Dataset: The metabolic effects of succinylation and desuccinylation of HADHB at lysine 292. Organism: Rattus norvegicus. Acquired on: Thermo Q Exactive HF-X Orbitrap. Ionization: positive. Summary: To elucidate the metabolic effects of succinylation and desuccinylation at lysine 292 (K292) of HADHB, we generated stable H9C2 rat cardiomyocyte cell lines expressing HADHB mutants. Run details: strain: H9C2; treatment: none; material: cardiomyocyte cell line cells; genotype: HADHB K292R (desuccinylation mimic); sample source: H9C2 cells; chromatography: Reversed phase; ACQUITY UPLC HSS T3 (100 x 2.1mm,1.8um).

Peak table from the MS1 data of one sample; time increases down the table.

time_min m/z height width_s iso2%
0.26 149.132 5.4e5 24 -
0.27 156.139 5.9e5 8 -
0.27 503.105 5.7e5 9 -
0.27 132.536 5.3e5 13 -
0.27 153.993 4.9e5 15 -
0.27 167.049 4.2e5 12 -
0.27 283.263 4.2e5 6 -
0.28 106.539 5.6e5 5 -
0.28 327.078 4.6e5 14 -
0.31 193.123 5.1e5 10 -
0.31 121.024 5.0e5 6 -
0.31 239.163 5.0e5 9 -
0.31 204.138 4.9e5 10 -
0.31 197.118 4.6e5 8 -
0.31 185.050 4.0e5 6 -
0.31 172.987 3.7e5 9 -
0.32 292.235 4.2e5 3 -
0.33 111.541 6.5e5 4 -
0.33 155.143 6.1e5 18 -
0.33 196.980 5.7e5 7 -
0.33 217.048 4.5e5 7 -
0.33 211.133 4.1e5 6 -
0.33 284.295 3.9e5 7 -
0.33 153.034 3.8e5 7 -
0.34 148.097 5.2e5 9 -
0.34 195.087 4.0e5 5 -
0.36 168.123 5.8e5 13 -
0.36 126.022 4.6e5 6 -
0.36 133.975 4.0e5 8 -
0.37 88.510 6.2e5 4 -
0.37 177.055 4.4e5 4 -
0.37 213.148 4.2e5 13 -
0.38 269.211 5.7e5 13 -
0.38 117.055 4.8e5 8 -
0.38 308.091 4.8e5 11 -
0.38 90.948 4.5e5 10 -
0.39 76.040 5.0e6 20 -
0.39 85.077 4.1e6 6 -
0.39 86.061 3.4e6 20 -
0.39 87.056 7.7e5 13 -
0.39 307.083 6.1e5 15 -
0.39 117.074 5.3e5 8 -
0.39 127.050 4.8e5 16 -
0.39 178.086 4.8e5 14 -
0.39 168.077 4.2e5 7 -
0.39 200.033 4.0e5 23 -
0.41 246.056 5.3e5 6 -
0.41 156.102 4.9e5 20 -
0.42 109.045 5.3e5 11 -
0.42 141.055 5.0e5 4 -
0.42 188.128 4.1e5 9 -
0.43 503.106 5.7e5 5 -
0.43 373.079 5.3e5 19 -
0.43 160.097 3.8e5 7 -
0.45 621.939 4.3e5 11 -
0.46 405.009 5.1e5 20 -
0.47 85.051 7.2e5 8 -
0.47 88.113 6.0e5 26 -
0.47 120.966 5.6e5 15 -
0.47 211.170 5.2e5 23 -
0.47 144.081 5.0e5 14 -
0.47 149.045 4.3e5 9 -
0.47 236.113 4.0e5 6 -
0.47 224.092 4.0e5 6 -
0.48 177.055 5.2e5 7 -
0.48 237.185 4.7e5 17 -
0.48 269.247 4.7e5 9 -
0.48 197.118 4.3e5 5 -
0.48 118.984 3.9e5 7 -
0.49 109.979 7.0e5 29 -
0.49 131.070 5.8e5 13 -
0.49 252.019 5.6e5 5 -
0.49 225.043 4.7e5 14 -
0.49 163.031 3.8e5 8 -
0.51 124.097 5.7e5 9 -
0.51 249.185 5.3e5 8 -
0.51 120.056 5.0e5 8 -
0.51 114.087 3.9e5 11 -
0.52 172.133 5.3e5 11 -
0.52 187.133 4.5e5 9 -
0.52 81.034 4.5e5 4 -
0.53 462.147 6.0e5 13 -
0.53 148.097 4.6e5 4 -
0.53 193.159 4.6e5 12 -
0.55 101.072 2.7e6 3 -
0.55 253.216 4.5e5 18 -
0.56 538.163 6.0e5 9 -
0.56 117.055 5.0e5 4 -
0.56 139.050 4.6e5 17 -
0.56 156.139 4.5e5 11 -
0.57 134.045 9.1e5 5 -
0.57 185.058 7.9e5 3 -
0.57 111.969 6.7e5 13 -
0.57 163.126 5.6e5 7 -
0.57 177.127 5.1e5 12 -
0.57 155.143 4.8e5 5 -
0.57 153.054 4.7e5 7 -
0.57 88.048 4.6e5 8 -
0.57 97.102 4.2e5 4 -
0.58 83.038 6.5e6 6 -
0.58 125.038 5.8e6 6 -
0.58 164.067 5.6e6 6 -
0.58 124.041 3.6e6 6 -
0.58 103.051 3.2e6 5 -
0.58 206.077 2.7e6 7 -
0.58 144.032 2.7e6 5 -
0.58 124.548 2.4e6 3 -
0.58 160.045 2.3e6 5 -
0.58 132.077 2.0e6 5 -
0.58 138.027 1.6e6 4 -
0.58 95.546 1.5e6 5 -
0.58 222.001 1.5e6 4 -
0.58 215.994 1.4e6 5 -
0.58 203.007 1.1e6 3 -
0.58 143.049 1.1e6 3 -
0.58 90.009 7.7e5 4 -
0.59 225.071 7.6e6 5 13
0.59 82.014 5.9e6 6 -
0.59 141.051 5.6e6 6 -
0.59 202.056 4.7e6 5 -
0.59 183.062 4.3e6 10 -
0.59 229.099 3.0e6 5 -
0.59 91.543 2.9e6 5 -
0.59 98.551 2.8e6 5 -
0.59 306.138 2.3e6 3 -
0.59 119.019 2.1e6 5 -
0.59 118.035 2.0e6 6 -
0.59 377.676 1.8e6 3 -
0.59 161.030 1.6e6 4 -
0.59 458.704 1.3e6 4 -
0.59 89.545 1.0e6 4 -
0.59 134.081 9.4e5 5 -
0.59 113.040 7.1e5 3 -
0.61 140.068 6.9e6 6 -
0.62 278.954 6.4e6 4 -
0.62 135.003 6.2e6 6 -
0.62 360.957 5.4e6 3 -
0.62 411.010 5.1e6 4 -
0.62 299.009 3.9e6 4 -
0.62 524.963 3.3e6 4 -
0.62 206.028 2.5e6 4 -
0.62 132.987 2.4e6 6 -
0.62 80.948 2.0e6 3 -
0.63 493.011 7.0e6 4 -
0.63 156.077 5.3e6 7 -
0.63 657.015 5.0e6 4 -
0.63 130.086 3.6e6 7 -
0.63 156.042 3.6e6 6 -
0.63 330.009 2.7e6 4 -
0.65 112.113 7.5e6 7 -
0.65 575.013 6.0e6 4 -
0.65 168.147 4.7e6 5 -
0.65 197.078 2.6e6 9 -
0.65 237.146 2.1e6 7 -
0.65 181.083 1.9e6 20 -
0.66 892.011 5.6e6 3 -
0.66 739.025 5.4e6 4 -
0.66 87.749 4.4e6 4 -
0.66 191.077 3.9e6 5 -
0.66 532.980 3.9e6 3 -
0.66 500.992 3.3e6 4 -
0.66 108.253 3.1e6 4 -
0.66 111.053 3.0e6 19 -
0.66 147.003 1.9e6 4 -
0.66 155.068 1.7e6 9 -
0.66 217.081 1.6e6 4 -
0.66 251.126 1.5e6 5 -
0.67 254.983 8.1e6 4 -
0.67 348.990 5.4e6 7 -
0.67 108.248 4.6e6 4 -
0.67 418.989 4.3e6 4 -
0.67 195.100 4.3e6 13 -
0.67 336.986 4.2e6 3 -
0.67 239.089 3.7e6 8 -
0.67 169.095 3.0e6 4 -
0.67 87.752 2.9e6 4 -
0.67 309.204 2.3e6 5 -
0.67 204.968 2.0e6 4 -
0.67 352.984 1.9e6 5 -
0.67 209.115 1.7e6 5 -
0.68 239.161 7.9e6 7 -
0.68 125.021 7.8e6 11 -
0.68 467.104 4.5e6 18 -
0.68 191.104 3.0e6 6 -
0.68 541.123 2.7e6 6 -
0.68 228.129 1.7e6 6 -
0.68 221.115 1.3e6 5 -
0.69 124.938 3.6e6 4 -
0.71 260.929 6.2e6 4 -
0.71 284.906 6.2e6 3 -
0.71 322.862 5.3e6 4 -
0.71 166.934 2.5e6 13 -
0.71 310.041 2.4e6 4 -
0.72 476.789 6.9e6 3 -
0.72 594.704 6.5e6 5 -
0.72 296.822 6.4e6 13 -
0.72 460.715 4.2e6 13 -
0.72 150.014 2.7e6 16 -
0.72 618.746 2.4e6 3 -
0.72 203.223 2.4e6 3 -
